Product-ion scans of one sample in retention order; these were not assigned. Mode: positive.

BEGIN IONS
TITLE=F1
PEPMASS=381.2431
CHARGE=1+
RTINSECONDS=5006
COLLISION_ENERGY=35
208.9030 5
251.0992 3
321.1382 14
323.1231 9
335.0693 3
345.3235 6
363.2621 100
END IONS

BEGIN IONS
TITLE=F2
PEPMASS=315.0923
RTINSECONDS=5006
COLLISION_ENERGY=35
116.9826 5
139.0903 3
187.0067 4
195.2249 4
196.1133 3
252.1104 6
255.1448 4
257.1138 8
269.1759 7
273.3075 3
274.1130 4
279.2519 11
283.2812 73
287.3252 7
291.8156 4
293.7840 5
294.6988 7
297.1496 100
298.2170 13
301.1743 10
306.0947 7
END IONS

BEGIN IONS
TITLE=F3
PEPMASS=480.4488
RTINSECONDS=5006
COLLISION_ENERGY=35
154.9124 20
172.2023 13
237.1247 25
263.2260 11
268.1893 11
271.1485 12
281.0999 10
288.1900 22
290.6815 24
296.3582 14
366.4105 13
373.0765 17
393.4056 28
400.6858 17
408.9438 17
420.3194 30
422.4486 33
427.1887 12
434.4809 30
444.9572 15
462.4465 100
463.2643 20
END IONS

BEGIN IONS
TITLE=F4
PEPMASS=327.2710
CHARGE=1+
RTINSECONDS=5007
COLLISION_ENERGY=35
228.1319 4
250.2952 9
292.2677 8
310.1305 100
311.1501 11
END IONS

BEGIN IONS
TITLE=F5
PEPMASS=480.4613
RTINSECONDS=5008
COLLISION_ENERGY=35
194.9754 27
278.9939 18
288.0116 25
340.6646 26
349.0851 19
350.2931 17
378.2921 30
398.4240 18
412.7656 17
417.3448 17
420.2167 65
421.0429 57
423.2789 25
432.1275 17
434.2321 49
436.4312 16
438.9148 38
441.0366 19
461.1717 30
462.2793 100
463.0583 68
470.7257 37
END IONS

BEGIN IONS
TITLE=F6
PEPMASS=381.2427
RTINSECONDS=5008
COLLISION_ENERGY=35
293.1837 6
307.2934 3
321.2263 5
323.1607 8
339.9282 3
363.2160 100
END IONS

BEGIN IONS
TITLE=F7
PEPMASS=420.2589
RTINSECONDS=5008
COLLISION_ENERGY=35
159.2010 7
169.0936 5
197.1723 5
209.1190 14
228.8385 5
243.1152 6
250.1430 9
271.0961 6
319.3062 8
334.2850 6
355.6868 7
357.0175 9
362.3817 18
363.7930 18
371.2848 6
378.8596 13
384.0199 13
385.1555 14
397.4118 6
402.0760 100
403.0515 43
411.9943 7
END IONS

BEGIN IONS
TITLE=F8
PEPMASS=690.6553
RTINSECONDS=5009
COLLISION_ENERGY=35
261.3292 23
344.1918 41
346.2203 33
383.3588 31
414.0220 47
439.9692 24
482.7987 41
485.6636 31
499.3242 27
500.4522 41
526.6959 36
573.2245 27
597.2928 70
611.4832 34
616.9887 38
630.3900 25
631.2601 73
654.2017 44
655.1575 27
672.3609 100
673.1735 26
674.0807 31
END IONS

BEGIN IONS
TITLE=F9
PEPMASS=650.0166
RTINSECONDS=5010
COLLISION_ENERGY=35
184.1160 15
295.1320 22
313.9456 18
335.1234 16
363.1467 27
383.2204 14
397.0398 15
421.2108 19
455.4396 16
463.2290 34
480.2684 16
483.2910 14
521.4235 15
589.3104 56
591.3596 21
592.6158 49
593.5247 22
603.5849 18
614.0154 15
617.4228 15
631.4125 100
632.3037 18
END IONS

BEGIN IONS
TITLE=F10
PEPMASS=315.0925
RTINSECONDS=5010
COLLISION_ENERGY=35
94.8876 6
156.8445 8
170.1477 6
170.9390 10
173.0570 8
181.0138 5
213.0071 10
239.3016 9
242.8825 6
255.2178 14
257.1596 10
269.2590 14
270.0363 5
271.2742 11
273.2268 8
273.8809 22
279.2634 13
283.2563 89
287.0208 8
296.3431 38
297.1195 100
297.9504 11
END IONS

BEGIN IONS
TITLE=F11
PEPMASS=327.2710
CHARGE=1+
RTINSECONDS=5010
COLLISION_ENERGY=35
112.1272 3
214.1413 5
227.1177 3
268.2654 5
282.2898 4
292.3416 8
310.1966 100
311.1307 12
END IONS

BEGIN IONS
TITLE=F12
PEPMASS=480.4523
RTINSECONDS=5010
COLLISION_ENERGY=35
176.7969 8
317.8615 9
334.4027 12
347.3506 8
361.3863 9
365.2764 12
368.1276 9
392.9355 11
414.1952 13
414.7993 9
417.0742 32
419.3123 6
420.4425 14
421.2431 17
422.1450 26
424.0368 32
434.2310 23
436.2357 33
444.1679 38
448.0227 7
462.3012 100
463.3510 25
END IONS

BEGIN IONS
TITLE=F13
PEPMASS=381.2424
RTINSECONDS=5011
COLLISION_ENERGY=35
209.1240 5
265.2411 4
293.1937 9
307.3283 4
321.2128 7
323.2093 7
363.2415 100
END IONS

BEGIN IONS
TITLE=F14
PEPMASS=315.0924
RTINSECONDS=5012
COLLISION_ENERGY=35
97.0806 3
117.0560 3
138.1048 3
169.0688 9
224.9095 4
239.1505 5
255.1952 8
256.0595 5
257.2481 7
268.9881 33
274.0140 10
279.1767 8
283.3306 74
286.7011 7
296.2216 49
297.1096 100
298.1548 19
300.2763 5
END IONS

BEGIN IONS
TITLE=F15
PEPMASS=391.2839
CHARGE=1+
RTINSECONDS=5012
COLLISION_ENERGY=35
149.0178 100
150.0379 78
167.0081 34
194.9693 7
210.9696 6
260.7648 14
278.8130 19
280.0494 18
291.1707 6
294.8930 6
306.1627 8
312.3151 6
330.0904 8
332.9581 15
342.8680 12
346.1617 29
347.9364 6
356.2563 16
357.1428 10
369.1457 6
374.2401 40
375.1086 25
END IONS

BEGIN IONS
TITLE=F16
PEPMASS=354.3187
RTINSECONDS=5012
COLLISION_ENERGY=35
128.9034 4
294.2686 4
296.1180 5
313.1553 100
326.3453 4
331.1175 33
336.3161 96
337.3057 5
END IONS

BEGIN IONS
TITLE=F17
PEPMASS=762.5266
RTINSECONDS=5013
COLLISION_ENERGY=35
287.2025 24
296.3647 17
330.6758 17
333.3000 18
358.8108 21
371.3264 57
405.3654 20
428.0620 16
441.4647 18
464.1558 33
493.9947 24
495.1921 20
546.6743 46
572.6801 24
611.1330 21
643.8154 68
646.3821 23
672.4832 26
688.2189 18
702.2797 100
744.6838 63
753.4143 19
END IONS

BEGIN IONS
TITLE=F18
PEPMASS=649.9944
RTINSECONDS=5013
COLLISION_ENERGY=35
283.0469 9
309.2375 13
393.1235 10
442.7910 10
473.6558 9
477.2815 10
491.0844 15
515.3043 10
522.1728 12
561.5906 18
564.2783 30
575.5944 15
576.3477 12
582.0634 9
587.7819 10
588.6811 33
589.4462 24
593.1964 14
604.0279 28
605.5958 17
631.5502 100
632.2598 49
END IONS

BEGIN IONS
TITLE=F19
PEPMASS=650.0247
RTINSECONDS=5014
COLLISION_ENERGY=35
361.2479 15
365.1583 19
369.3871 17
377.3077 15
430.4149 12
431.4584 14
455.7352 17
525.1877 15
535.1788 19
559.3775 11
571.9280 13
573.3047 14
575.4047 21
589.0600 17
589.7169 15
591.3685 14
592.4854 14
593.3846 17
603.2615 14
615.3594 14
631.3226 100
632.4907 15
END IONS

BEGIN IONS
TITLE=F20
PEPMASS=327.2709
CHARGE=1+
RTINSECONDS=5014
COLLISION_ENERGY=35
228.2065 3
250.2732 6
282.3093 3
292.2872 6
310.1442 100
311.1557 7
END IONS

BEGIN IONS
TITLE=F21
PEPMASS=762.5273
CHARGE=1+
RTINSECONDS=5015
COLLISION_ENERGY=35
293.3009 33
309.1435 31
443.3229 35
468.9557 42
477.4596 34
487.1104 44
491.4643 74
492.3181 77
500.4468 100
553.1067 35
591.2887 35
595.0262 60
630.4196 45
661.5712 38
662.4886 57
700.5740 81
704.6472 73
705.7488 62
716.2645 37
743.3508 35
744.6735 99
745.5585 41
END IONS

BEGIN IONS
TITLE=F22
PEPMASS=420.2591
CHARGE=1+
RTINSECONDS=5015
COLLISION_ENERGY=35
123.0798 49
169.0690 23
198.9532 25
228.9806 25
251.2776 31
256.2094 21
328.2047 71
329.0287 33
331.7111 37
341.1870 30
346.3506 52
352.3323 61
356.1543 46
359.7106 26
367.0855 23
371.1759 97
374.7980 23
379.1786 45
384.4298 40
385.1015 53
392.2071 27
401.6568 100
END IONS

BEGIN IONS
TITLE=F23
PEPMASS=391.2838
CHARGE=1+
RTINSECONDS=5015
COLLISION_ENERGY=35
127.0635 7
149.0214 100
149.9805 89
160.1345 6
166.8772 33
167.8627 8
182.1324 7
183.1815 6
266.2050 9
279.9909 43
285.1948 8
293.2230 7
294.3003 15
297.3278 6
334.0949 11
338.3182 8
341.0684 10
342.8224 11
346.1624 9
360.9167 18
374.2048 80
375.1246 20
END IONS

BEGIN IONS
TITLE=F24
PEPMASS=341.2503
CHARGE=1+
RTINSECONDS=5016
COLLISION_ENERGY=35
120.9711 4
135.1407 4
247.2249 5
305.2409 4
323.2726 100
END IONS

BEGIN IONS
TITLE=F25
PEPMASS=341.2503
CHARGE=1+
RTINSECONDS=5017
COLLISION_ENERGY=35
307.2550 7
325.1378 100
END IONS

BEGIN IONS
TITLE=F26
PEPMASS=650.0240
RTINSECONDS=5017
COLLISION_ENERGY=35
209.2180 20
273.0073 20
377.9172 16
405.2585 27
423.2655 29
447.4763 30
519.1663 40
533.2100 22
537.4042 17
551.2875 18
559.7924 17
561.3995 28
562.3649 27
589.5534 100
591.7320 48
592.6086 20
603.5256 23
604.3260 23
614.6572 19
627.9796 27
631.5677 46
632.3936 32
END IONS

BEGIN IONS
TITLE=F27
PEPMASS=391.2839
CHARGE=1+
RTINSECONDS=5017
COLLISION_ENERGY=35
149.0149 100
149.9883 49
156.9480 6
166.8510 21
168.0826 5
210.9655 10
252.1937 6
261.3028 18
263.1418 8
279.0880 16
279.9253 30
287.0508 6
311.1589 6
315.1429 6
330.3090 7
333.2156 11
343.1880 14
357.1511 8
363.1936 6
369.3812 8
374.4222 44
375.0404 13
END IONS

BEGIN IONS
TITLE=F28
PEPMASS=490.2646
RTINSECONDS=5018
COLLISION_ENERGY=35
268.0402 7
269.1506 85
272.7003 7
277.0114 19
281.3069 11
305.2828 13
313.2421 66
324.2833 22
354.0242 10
357.1713 42
361.3916 11
382.8793 8
401.0251 11
413.3077 18
416.9406 8
428.0049 9
440.9365 11
444.1741 19
455.1231 15
460.4610 13
471.8188 70
473.3432 100
END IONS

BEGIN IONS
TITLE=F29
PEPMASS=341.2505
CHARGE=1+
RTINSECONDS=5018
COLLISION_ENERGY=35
121.0592 3
135.1021 4
247.2275 5
323.1945 100
END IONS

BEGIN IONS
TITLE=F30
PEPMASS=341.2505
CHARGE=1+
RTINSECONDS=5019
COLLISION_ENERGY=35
307.2665 6
325.1774 100
END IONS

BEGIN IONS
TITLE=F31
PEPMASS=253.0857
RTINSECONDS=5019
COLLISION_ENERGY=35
94.8900 5
122.9474 6
128.9689 7
138.9086 5
150.9638 100
153.0762 4
154.8873 4
166.9411 4
177.0206 7
179.2114 4
193.1392 4
195.0867 8
197.0707 13
207.1180 4
209.1702 7
210.1983 6
211.2157 11
217.2457 12
225.1313 16
234.1655 10
235.2149 26
238.0336 12
END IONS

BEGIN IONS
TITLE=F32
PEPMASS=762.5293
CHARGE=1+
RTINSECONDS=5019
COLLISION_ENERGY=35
233.2169 33
265.1135 30
295.8495 30
329.0700 34
406.2067 42
438.2060 46
440.2825 100
457.2705 63
486.1564 37
487.4404 91
505.4051 56
583.0059 38
599.5167 46
603.7315 50
610.3312 49
636.4643 32
641.4339 65
697.5930 74
709.3958 31
716.8036 58
718.3749 39
743.2781 32
END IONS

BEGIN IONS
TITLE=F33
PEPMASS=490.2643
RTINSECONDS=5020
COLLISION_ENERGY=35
193.2495 4
195.1322 4
269.0287 23
284.1509 5
313.2425 22
350.2634 3
357.1552 8
400.8507 11
402.0236 6
430.0773 4
431.4369 6
449.1485 4
454.9088 4
472.8103 100
END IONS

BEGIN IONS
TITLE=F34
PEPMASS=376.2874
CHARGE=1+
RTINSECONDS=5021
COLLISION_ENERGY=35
123.0565 17
148.1144 7
159.0880 8
163.0039 8
172.0107 7
184.8669 16
208.0150 8
247.1229 22
288.1659 21
305.9081 7
309.0720 7
314.6890 13
320.0246 26
326.6621 8
331.2783 57
332.3829 34
333.1708 13
334.9531 14
341.2361 100
356.7706 16
358.1902 72
358.8724 67
END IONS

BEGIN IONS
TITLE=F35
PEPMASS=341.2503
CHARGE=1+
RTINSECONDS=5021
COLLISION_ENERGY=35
307.1594 8
324.1527 3
325.2654 100
END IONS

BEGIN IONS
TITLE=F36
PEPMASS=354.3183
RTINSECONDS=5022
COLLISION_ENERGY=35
295.1329 9
313.1556 100
331.0597 40
336.2759 88
END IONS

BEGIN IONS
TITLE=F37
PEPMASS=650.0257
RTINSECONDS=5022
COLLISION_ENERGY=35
309.2997 13
311.2105 20
319.3661 15
349.3276 14
401.8788 13
403.4509 16
421.1485 14
459.0405 27
533.5616 21
549.1968 18
561.4586 12
575.4206 12
589.4268 34
590.5806 40
591.3024 18
592.3569 20
593.4479 18
594.4938 17
605.8914 25
614.4522 21
615.5423 33
631.5988 100
END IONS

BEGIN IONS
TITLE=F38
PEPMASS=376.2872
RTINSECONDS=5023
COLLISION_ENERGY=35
148.8443 6
153.1769 6
162.9895 6
163.9095 7
165.0285 6
169.0467 8
180.8938 6
213.0289 7
240.9827 20
248.2167 9
260.2339 9
277.1194 11
311.3096 6
319.9359 16
320.9660 6
327.2181 38
330.0462 25
332.2817 13
340.9416 60
358.2779 100
359.0586 40
367.7497 21
END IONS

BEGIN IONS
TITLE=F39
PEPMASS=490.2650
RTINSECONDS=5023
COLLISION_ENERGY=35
164.8392 9
269.0917 19
279.2686 6
308.9047 7
313.1294 89
331.2845 8
348.6543 8
351.2442 8
357.2115 29
401.1497 9
413.4258 9
430.4652 10
441.0365 12
443.2841 10
444.3419 8
446.4642 7
454.9154 18
458.4717 12
459.1934 8
471.3892 33
472.4320 100
473.1681 98
END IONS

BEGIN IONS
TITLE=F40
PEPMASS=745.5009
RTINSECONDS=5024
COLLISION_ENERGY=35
283.0351 25
309.3178 47
350.1355 48
408.1732 23
465.2976 23
477.1283 30
529.8679 24
555.0469 23
561.6869 25
567.5598 43
573.5613 33
615.3311 24
624.9467 41
633.6555 22
639.5048 30
657.2113 31
671.3625 42
689.4382 26
694.8768 27
713.6241 26
727.1197 100
728.2172 55
END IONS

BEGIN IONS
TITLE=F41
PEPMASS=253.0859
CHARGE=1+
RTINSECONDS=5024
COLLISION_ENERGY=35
108.9946 8
112.9617 9
122.8942 13
129.0229 17
149.1599 7
151.0194 100
153.0844 10
155.1187 5
173.1235 5
174.8724 6
177.1651 8
179.1854 15
192.9348 8
195.2102 9
197.0850 9
206.1516 7
211.1248 21
217.1568 23
225.0620 14
231.9554 6
235.0989 83
238.1942 13
END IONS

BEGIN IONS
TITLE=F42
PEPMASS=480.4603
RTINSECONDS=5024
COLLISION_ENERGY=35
176.9960 17
190.9377 11
292.3376 14
309.2504 12
315.3510 8
336.8384 12
346.3379 12
348.7051 18
378.1903 9
381.3154 10
391.3474 21
401.2825 8
409.3799 11
422.1754 25
423.3160 19
434.6623 15
444.2723 10
444.9608 22
448.3303 9
460.1777 11
462.3263 100
463.2510 62
END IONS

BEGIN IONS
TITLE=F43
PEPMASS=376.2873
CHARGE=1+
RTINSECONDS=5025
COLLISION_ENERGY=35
108.8937 13
123.1513 39
124.8871 13
135.1652 10
158.8452 17
187.1380 13
212.9787 14
225.1609 23
237.0600 13
254.0353 11
257.1676 14
263.1413 15
277.9565 12
279.1364 21
299.2318 11
316.0723 10
320.1327 71
335.3666 21
340.9138 100
344.8035 13
346.1570 10
367.7694 22
END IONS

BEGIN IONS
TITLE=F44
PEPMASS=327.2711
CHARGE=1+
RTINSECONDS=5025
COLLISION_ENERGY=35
123.1466 5
131.0848 5
137.0421 9
165.0115 4
174.9404 9
176.9207 5
181.1253 3
183.0215 6
197.0597 4
199.0217 3
239.1974 4
251.1128 26
252.9774 28
255.1877 12
265.1953 5
283.2453 6
297.3082 5
311.1357 100
312.2491 4
END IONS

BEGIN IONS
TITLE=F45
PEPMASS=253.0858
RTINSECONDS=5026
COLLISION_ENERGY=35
76.8871 5
110.8603 7
121.1129 5
123.0525 13
146.8866 4
149.0430 6
150.9345 100
153.1550 5
159.1875 7
177.0889 6
179.0630 20
195.0758 13
206.1691 9
207.1099 8
211.9683 4
217.1314 26
225.1165 22
234.1344 7
235.1050 61
236.1487 4
237.9125 26
239.1064 4
END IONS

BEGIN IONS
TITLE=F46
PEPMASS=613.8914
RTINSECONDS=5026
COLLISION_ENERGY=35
293.3069 49
323.2413 36
335.0479 65
341.1780 70
349.4062 35
365.2214 56
367.1486 80
371.2325 44
382.8721 35
408.2935 47
411.3672 41
427.2766 34
439.2536 38
441.3812 100
481.3478 58
483.0803 48
539.3718 53
553.2396 89
554.2377 41
568.3329 45
594.7939 52
597.0220 68
END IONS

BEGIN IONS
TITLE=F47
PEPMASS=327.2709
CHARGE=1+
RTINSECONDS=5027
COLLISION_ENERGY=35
97.0137 3
174.9987 4
176.9604 3
180.9188 4
182.9100 3
197.0704 5
229.1194 5
239.2635 4
250.9660 21
252.9872 39
255.2172 15
268.8417 3
295.1648 6
297.3188 5
301.1595 3
309.2427 3
311.1949 100
END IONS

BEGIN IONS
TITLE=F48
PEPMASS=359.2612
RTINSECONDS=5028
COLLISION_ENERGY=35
120.8907 3
270.9824 3
341.3104 100
350.3052 4
END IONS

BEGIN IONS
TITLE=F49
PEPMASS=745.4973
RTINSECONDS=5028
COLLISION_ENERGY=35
234.9986 40
375.0801 56
379.0700 32
411.3451 75
478.1341 67
522.9464 38
534.1110 46
551.4711 31
567.2792 56
573.7361 60
575.8022 35
586.9860 31
615.3463 100
631.5020 47
643.6942 58
692.2556 59
712.9601 98
714.7252 55
716.4598 37
717.6078 39
727.0795 73
727.6806 86
END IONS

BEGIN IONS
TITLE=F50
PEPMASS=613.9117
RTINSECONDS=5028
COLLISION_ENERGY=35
193.9114 22
322.9964 19
341.0571 43
349.2910 14
386.4482 19
396.1741 13
423.8359 19
425.1077 13
441.2491 15
479.1993 20
481.3629 18
483.2686 39
498.3135 29
526.5950 21
538.8444 15
553.5284 18
555.4554 62
581.0544 18
581.7836 14
595.3416 100
596.3856 49
604.3972 37
END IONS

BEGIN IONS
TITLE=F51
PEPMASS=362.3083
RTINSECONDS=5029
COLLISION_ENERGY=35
113.0232 10
125.9870 6
137.0321 5
138.9721 8
151.0682 7
181.0601 13
182.9494 16
203.1262 9
207.0278 5
212.9946 5
231.1559 5
255.1374 5
262.0927 12
305.7578 8
308.1718 13
313.2556 11
316.2373 11
321.1053 9
326.7842 7
330.0750 5
344.2645 100
345.2695 60
END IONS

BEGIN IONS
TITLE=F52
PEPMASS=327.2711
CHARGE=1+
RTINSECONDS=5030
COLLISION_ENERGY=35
123.0347 4
133.1243 4
136.9616 5
174.8877 6
176.9797 4
183.1394 6
187.0348 4
215.1303 4
229.0348 5
241.1777 4
249.1800 3
251.0310 25
252.8372 41
255.1629 20
283.3419 4
293.3581 10
297.2444 5
301.0824 4
311.3118 100
END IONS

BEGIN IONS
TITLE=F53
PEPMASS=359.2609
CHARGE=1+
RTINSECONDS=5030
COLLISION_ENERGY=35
120.9727 4
135.0687 5
229.2031 7
247.2922 9
251.2362 17
265.2071 15
273.1370 4
313.2963 4
315.0954 5
331.3330 4
341.3154 100
END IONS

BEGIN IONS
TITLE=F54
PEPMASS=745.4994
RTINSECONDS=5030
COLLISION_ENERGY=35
313.2860 87
325.0314 42
380.2794 55
391.3372 76
405.3110 51
433.4048 81
437.3907 100
441.4127 63
463.4539 86
481.5271 56
497.3406 47
539.3040 95
573.0738 64
585.4827 49
595.6685 52
618.6417 82
623.9515 58
641.4742 54
663.9654 72
671.4080 71
683.7237 85
709.5394 58
END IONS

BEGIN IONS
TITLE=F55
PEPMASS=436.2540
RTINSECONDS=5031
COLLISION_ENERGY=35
142.9645 11
159.1142 9
180.8378 17
195.8956 14
205.2050 21
211.1742 9
237.1663 11
241.2509 10
259.2776 9
306.1193 14
348.3649 26
361.1259 17
362.0131 12
363.4027 12
376.2034 11
390.1129 38
391.1650 20
394.7921 24
400.4605 58
403.9849 11
418.3812 100
419.4203 20
END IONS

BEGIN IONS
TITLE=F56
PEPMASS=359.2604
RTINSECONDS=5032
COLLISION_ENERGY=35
188.8362 4
251.2769 10
323.1267 6
341.2513 100
342.0644 4
344.3601 3
349.7134 3
END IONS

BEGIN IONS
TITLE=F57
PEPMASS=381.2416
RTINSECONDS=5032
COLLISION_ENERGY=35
139.0712 3
208.9587 5
293.2369 5
321.3652 6
323.1531 11
335.2170 3
363.2713 100
END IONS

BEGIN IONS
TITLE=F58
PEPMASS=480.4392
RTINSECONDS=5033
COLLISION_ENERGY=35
175.1785 16
209.0514 13
223.2473 17
258.9754 13
266.0178 13
277.3047 22
350.2547 42
391.6533 43
401.9500 24
416.0152 45
417.1625 17
420.2472 42
421.1539 18
423.1778 33
433.0298 13
434.3893 14
436.2151 14
438.3956 22
444.9925 31
448.9742 24
462.3625 100
463.2637 41
END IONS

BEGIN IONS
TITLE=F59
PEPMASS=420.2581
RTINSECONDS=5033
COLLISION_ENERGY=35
168.9772 26
171.0381 13
176.9930 20
208.1930 7
210.0504 9
226.9397 10
241.0780 12
251.1783 17
269.0081 12
271.0119 9
287.0942 8
311.2714 10
343.1461 9
352.9122 25
361.1434 14
367.3900 8
374.2590 11
382.9388 10
388.6549 8
401.3599 14
402.2865 100
403.3204 62
END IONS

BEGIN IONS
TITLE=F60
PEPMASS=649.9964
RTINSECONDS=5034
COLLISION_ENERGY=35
248.9123 17
251.2888 25
269.0624 20
279.1424 17
387.3397 19
403.3465 18
443.2328 18
463.2757 22
477.5706 28
491.7660 20
519.1816 39
561.2058 17
571.6734 17
589.6605 18
590.9224 33
591.6773 30
593.4644 30
604.9197 23
613.4664 19
614.3464 15
631.3990 100
632.4167 36
END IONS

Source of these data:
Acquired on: LTQ-FT (Thermo Fisher Scientific)
Sample: a blank or control run
Project: LC-MS analysis of parsley
